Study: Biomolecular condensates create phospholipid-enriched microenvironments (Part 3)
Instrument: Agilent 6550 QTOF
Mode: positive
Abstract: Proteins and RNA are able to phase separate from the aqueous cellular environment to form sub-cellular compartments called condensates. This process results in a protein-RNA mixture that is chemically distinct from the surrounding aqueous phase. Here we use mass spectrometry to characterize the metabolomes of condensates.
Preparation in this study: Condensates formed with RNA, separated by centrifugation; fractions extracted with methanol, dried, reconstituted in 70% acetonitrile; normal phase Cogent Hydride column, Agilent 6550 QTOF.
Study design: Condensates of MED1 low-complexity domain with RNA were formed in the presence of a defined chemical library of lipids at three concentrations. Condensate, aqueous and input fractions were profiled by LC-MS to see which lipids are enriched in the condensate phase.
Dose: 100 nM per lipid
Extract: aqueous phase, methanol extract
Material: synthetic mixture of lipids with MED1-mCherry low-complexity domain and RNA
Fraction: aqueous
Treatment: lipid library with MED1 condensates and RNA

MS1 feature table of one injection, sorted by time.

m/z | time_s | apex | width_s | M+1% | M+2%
443.341 | 1085 | 1.9e3 | 15 | - | -
455.312 | 1085 | 1.9e3 | 9 | - | -
260.188 | 1085 | 1.9e3 | 10 | - | -
292.919 | 1086 | 3.6e3 | 67 | - | -
327.079 | 1086 | 3.0e3 | 78 | - | -
373.268 | 1086 | 2.9e3 | 12 | - | -
331.025 | 1086 | 2.4e3 | 12 | - | -
207.136 | 1086 | 1.9e3 | 5 | - | -
285.206 | 1087 | 1.3e4 | 124 | 27 | -
322.913 | 1087 | 8.1e3 | 91 | - | -
235.132 | 1087 | 7.2e3 | 99 | - | -
258.949 | 1087 | 5.2e3 | 76 | - | -
88.978 | 1087 | 4.3e3 | 68 | - | -
354.240 | 1087 | 3.5e3 | 28 | - | -
197.080 | 1087 | 3.2e3 | 74 | - | -
319.261 | 1087 | 3.0e3 | 74 | - | -
361.197 | 1087 | 2.8e3 | 19 | - | -
336.185 | 1087 | 2.8e3 | 11 | - | -
658.963 | 1087 | 2.1e3 | 25 | - | -
291.157 | 1088 | 2.0e4 | 94 | - | -
365.094 | 1088 | 1.3e4 | 138 | - | -
278.903 | 1088 | 9.8e3 | 84 | - | -
176.139 | 1088 | 9.3e3 | 116 | - | -
304.900 | 1088 | 5.8e3 | 92 | - | -
154.975 | 1088 | 5.7e3 | 68 | - | -
263.163 | 1088 | 4.3e3 | 86 | - | -
275.126 | 1088 | 4.0e3 | 64 | - | -
487.303 | 1088 | 3.6e3 | 77 | - | -
123.081 | 1088 | 2.8e3 | 19 | - | -
319.187 | 1088 | 2.5e3 | 27 | - | -
171.102 | 1088 | 2.4e3 | 28 | - | -
209.079 | 1089 | 1.1e4 | 111 | - | -
271.196 | 1089 | 3.0e3 | 14 | - | -
286.237 | 1089 | 2.3e3 | 28 | - | -
300.166 | 1090 | 1.6e4 | 110 | - | -
345.167 | 1090 | 1.0e4 | 104 | - | -
359.244 | 1090 | 3.3e3 | 11 | - | -
314.241 | 1090 | 3.2e3 | 24 | - | -
748.483 | 1090 | 3.2e3 | 76 | - | -
263.129 | 1090 | 2.9e3 | 8 | - | -
413.191 | 1090 | 2.7e3 | 55 | - | -
143.081 | 1090 | 2.4e3 | 23 | - | -
153.063 | 1091 | 6.9e3 | 94 | - | -
358.223 | 1091 | 5.2e3 | 48 | - | -
211.095 | 1091 | 4.2e3 | 82 | - | -
349.271 | 1091 | 4.2e3 | 77 | - | -
211.171 | 1091 | 2.6e3 | 21 | - | -
401.301 | 1091 | 2.3e3 | 16 | - | -
427.354 | 1091 | 2.1e3 | 14 | - | -
155.072 | 1091 | 2.0e3 | 12 | - | -
316.161 | 1092 | 1.9e4 | 108 | - | -
331.188 | 1092 | 1.4e4 | 106 | - | -
281.172 | 1092 | 7.7e3 | 100 | - | -
291.230 | 1092 | 6.7e3 | 95 | - | -
680.422 | 1092 | 6.4e3 | 86 | - | -
365.135 | 1092 | 4.9e3 | 77 | - | -
313.144 | 1092 | 4.6e3 | 83 | - | -
273.220 | 1092 | 4.0e3 | 9 | - | -
243.195 | 1092 | 3.2e3 | 78 | - | -
363.287 | 1092 | 2.6e3 | 49 | - | -
327.254 | 1093 | 9.9e3 | 139 | - | -
339.066 | 1093 | 5.5e3 | 89 | - | -
203.143 | 1093 | 3.2e3 | 25 | - | -
185.118 | 1093 | 2.9e3 | 12 | - | -
245.079 | 1093 | 2.5e3 | 27 | - | -
363.178 | 1094 | 1.4e4 | 109 | - | -
426.292 | 1094 | 4.8e3 | 86 | - | -
313.273 | 1094 | 4.3e3 | 92 | - | -
265.214 | 1094 | 3.7e3 | 54 | - | -
428.285 | 1094 | 3.0e3 | 30 | - | -
297.240 | 1095 | 1.1e4 | 111 | 28 | -
265.179 | 1095 | 9.2e3 | 132 | - | -
357.128 | 1095 | 5.6e3 | 94 | - | -
251.162 | 1095 | 5.0e3 | 57 | - | -
278.146 | 1095 | 4.3e3 | 44 | - | -
391.210 | 1095 | 4.1e3 | 78 | - | -
253.107 | 1095 | 3.7e3 | 23 | - | -
365.254 | 1095 | 3.1e3 | 37 | - | -
233.190 | 1095 | 3.0e3 | 25 | - | -
243.936 | 1095 | 2.9e3 | 57 | - | -
319.153 | 1095 | 2.8e3 | 13 | - | -
243.165 | 1095 | 2.5e3 | 19 | - | -
131.082 | 1095 | 2.3e3 | 9 | - | -
155.107 | 1095 | 2.3e3 | 8 | - | -
137.096 | 1095 | 2.2e3 | 12 | - | -
297.170 | 1095 | 2.1e3 | 11 | - | -
223.095 | 1096 | 1.0e4 | 109 | - | -
385.303 | 1096 | 4.1e3 | 68 | - | -
323.256 | 1096 | 3.9e3 | 73 | - | -
314.271 | 1096 | 2.8e3 | 51 | - | -
275.197 | 1096 | 2.5e3 | 13 | - | -
199.133 | 1096 | 2.5e3 | 66 | - | -
328.285 | 1096 | 2.4e3 | 8 | - | -
248.134 | 1097 | 1.9e4 | 104 | - | -
233.078 | 1097 | 7.7e3 | 82 | - | -
241.179 | 1097 | 5.8e3 | 92 | - | -
255.194 | 1097 | 5.3e3 | 94 | - | -
287.233 | 1097 | 4.8e3 | 25 | - | -
287.198 | 1097 | 3.6e3 | 38 | - | -
365.193 | 1097 | 3.2e3 | 51 | - | -
